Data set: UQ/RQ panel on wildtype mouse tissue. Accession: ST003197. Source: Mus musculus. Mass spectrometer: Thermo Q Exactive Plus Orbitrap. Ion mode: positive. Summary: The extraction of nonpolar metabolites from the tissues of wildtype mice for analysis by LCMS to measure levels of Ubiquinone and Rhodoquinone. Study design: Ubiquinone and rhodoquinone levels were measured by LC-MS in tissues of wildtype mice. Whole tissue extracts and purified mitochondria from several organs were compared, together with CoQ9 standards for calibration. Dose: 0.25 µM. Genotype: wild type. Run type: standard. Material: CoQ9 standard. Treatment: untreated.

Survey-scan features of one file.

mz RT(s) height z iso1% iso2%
942.722 516 3.7e4 - - -
671.469 516 3.7e4 - - -
859.689 516 3.3e4 - - -
657.511 516 3.3e4 - - -
890.651 516 3.3e4 - - -
880.656 516 3.2e4 - - -
901.677 516 3.0e4 - - -
963.709 516 2.9e4 - - -
902.706 516 2.8e4 - - -
877.753 516 2.7e4 - - -
809.564 516 2.7e4 - - -
775.571 516 2.6e4 - - -
757.591 516 2.6e4 - - -
967.703 516 2.5e4 - - -
800.578 516 2.5e4 - - -
769.598 516 2.5e4 - - -
900.692 516 2.5e4 - - -
955.727 516 2.4e4 - - -
693.472 516 2.4e4 - - -
838.611 516 2.3e4 - - -
723.515 516 2.3e4 - - -
618.619 516 2.3e4 - - -
789.601 516 2.2e4 - - -
874.805 516 2.2e4 - - -
890.792 516 2.1e4 - - -
770.610 516 2.1e4 - - -
635.460 516 2.0e4 - - -
605.528 516 2.0e4 - - -
826.601 516 2.0e4 - - -
971.732 516 2.0e4 - - -
828.620 516 2.0e4 - - -
642.512 516 1.9e4 - - -
772.606 516 1.9e4 - - -
767.545 516 1.9e4 - - -
792.596 516 1.8e4 - - -
966.717 516 1.8e4 - - -
731.549 516 1.8e4 - - -
973.741 516 1.8e4 - - -
849.610 516 1.8e4 - - -
674.493 516 1.8e4 - - -
735.521 516 1.7e4 - - -
602.603 516 1.7e4 - - -
660.497 516 1.6e4 - - -
605.414 516 2.2e4 - - -
959.709 516 2.6e4 - - -
815.633 516 2.4e4 - - -
821.616 516 2.2e4 - - -
659.530 516 2.0e4 - - -
732.550 516 1.9e4 - - -
957.709 516 1.7e4 - - -
814.613 516 2.1e4 - - -
877.629 516 1.8e4 - - -
845.608 516 2.0e4 - - -
639.413 517 2.7e4 - - -
946.731 517 2.3e4 - - -
861.620 517 2.3e4 - - -
604.618 517 2.0e4 - - -
812.612 517 1.9e4 - - -
691.493 517 1.7e4 - - -
829.629 517 1.9e4 - - -
614.489 517 1.6e4 - - -
947.682 517 3.7e4 - - -
837.605 517 3.5e4 - - -
825.583 517 3.0e4 - - -
963.725 517 2.8e4 - - -
877.756 517 2.4e4 - - -
904.674 517 2.3e4 - - -
847.634 517 2.1e4 - - -
830.640 517 1.9e4 - - -
745.538 517 1.8e4 - - -
729.404 517 1.8e4 - - -
699.411 517 1.7e4 - - -
900.688 517 1.7e4 - - -
672.519 517 1.7e4 - - -
776.579 517 1.6e4 - - -
958.710 517 1.9e4 - - -
947.699 517 3.7e4 - - -
837.595 517 3.5e4 1 54 -
858.672 517 3.5e4 - - -
872.760 517 3.4e4 - - -
942.732 517 2.9e4 - - -
930.669 517 2.9e4 - - -
955.717 517 2.5e4 - - -
802.597 517 2.4e4 - - -
755.579 517 2.3e4 - - -
795.609 517 2.2e4 - - -
964.728 517 1.9e4 - - -
817.596 517 1.8e4 1 65 -
782.599 517 1.7e4 - - -
604.618 517 1.7e4 - - -
859.683 518 3.2e4 - - -
791.559 518 1.8e4 - - -
731.550 518 1.6e4 - - -
878.747 518 1.8e4 - - -
888.775 518 2.7e4 - - -
786.582 518 2.5e4 - - -
758.581 518 1.8e4 - - -
751.526 518 1.7e4 - - -
688.525 518 1.8e4 - - -
946.701 519 1.7e4 - - -
928.709 519 3.4e4 - - -
679.478 519 3.1e4 - - -
677.479 519 3.0e4 - - -
965.705 519 3.0e4 - - -
950.685 519 3.0e4 - - -
788.600 519 2.9e4 - - -
769.594 519 2.7e4 - - -
703.401 519 2.7e4 - - -
967.712 519 2.7e4 - - -
954.728 519 2.6e4 - - -
859.690 519 2.6e4 1 49 -
604.609 519 2.6e4 - - -
952.704 519 2.5e4 - - -
948.688 519 2.3e4 - - -
847.629 519 2.2e4 - - -
902.702 519 2.1e4 - - -
675.506 519 2.0e4 - - -
674.499 519 2.0e4 - - -
605.408 519 1.9e4 - - -
831.626 519 1.7e4 1 73 -
781.586 519 1.7e4 - - -
707.479 519 1.6e4 - - -
949.694 519 3.9e4 - - -
771.588 519 2.1e4 - - -
803.595 519 2.0e4 - - -
890.662 519 3.6e4 - - -
673.487 519 3.4e4 - - -
901.671 519 3.2e4 - - -
952.716 519 3.2e4 - - -
843.717 519 3.1e4 - - -
788.594 519 2.9e4 - - -
872.768 519 2.9e4 - - -
775.574 519 2.9e4 - - -
759.562 519 2.9e4 - - -
888.748 519 2.8e4 - - -
864.648 519 2.5e4 - - -
829.614 519 2.5e4 - - -
819.603 519 2.5e4 - - -
877.747 519 2.2e4 - - -
874.800 519 2.0e4 - - -
650.447 519 2.0e4 - - -
970.731 519 2.0e4 - - -
853.721 519 1.8e4 - - -
611.356 519 1.8e4 - - -
962.715 519 1.8e4 - - -
846.615 519 1.6e4 - - -
904.657 520 2.2e4 - - -
651.450 520 1.8e4 - - -
838.608 520 2.6e4 - - -
605.419 520 2.4e4 1 40 -
814.635 520 1.9e4 - - -
755.581 520 1.8e4 - - -
648.475 520 2.1e4 - - -
631.468 520 1.7e4 - - -
835.581 520 2.5e4 - - -
880.623 520 2.5e4 - - -
793.575 520 2.4e4 - - -
810.553 520 2.3e4 - - -
688.534 520 2.1e4 - - -
789.601 520 1.9e4 - - -
877.630 520 1.8e4 - - -
830.630 520 1.7e4 - - -
833.602 520 1.6e4 - - -
819.593 520 2.4e4 - - -
723.508 520 2.0e4 - - -
851.602 520 1.7e4 - - -
809.571 520 2.5e4 - - -
737.551 521 1.9e4 - - -
635.459 521 2.3e4 - - -
926.711 521 3.8e4 - - -
880.658 521 2.1e4 - - -
948.711 521 1.9e4 - - -
803.609 521 1.7e4 - - -
903.641 521 3.5e4 - - -
813.610 521 3.4e4 - - -
829.624 521 2.1e4 - - -
904.675 521 1.9e4 - - -
703.417 521 1.9e4 - - -
755.567 521 1.8e4 - - -
788.593 522 2.2e4 - - -
861.621 522 2.0e4 - - -
767.531 522 2.0e4 - - -
839.659 522 3.6e4 - - -
945.721 522 3.4e4 - - -
872.754 522 3.2e4 - - -
840.682 522 2.5e4 - - -
737.540 522 2.1e4 - - -
965.716 522 2.1e4 - - -
721.497 522 2.1e4 - - -
821.612 522 1.8e4 - - -
844.704 522 1.7e4 - - -
810.561 522 2.6e4 - - -
947.704 522 2.5e4 - - -
629.476 522 2.4e4 - - -
761.579 522 1.7e4 - - -
605.410 522 1.9e4 - - -
879.624 523 3.8e4 1 61 -
716.550 523 1.7e4 - - -
944.735 523 2.6e4 - - -
817.585 523 1.8e4 - - -
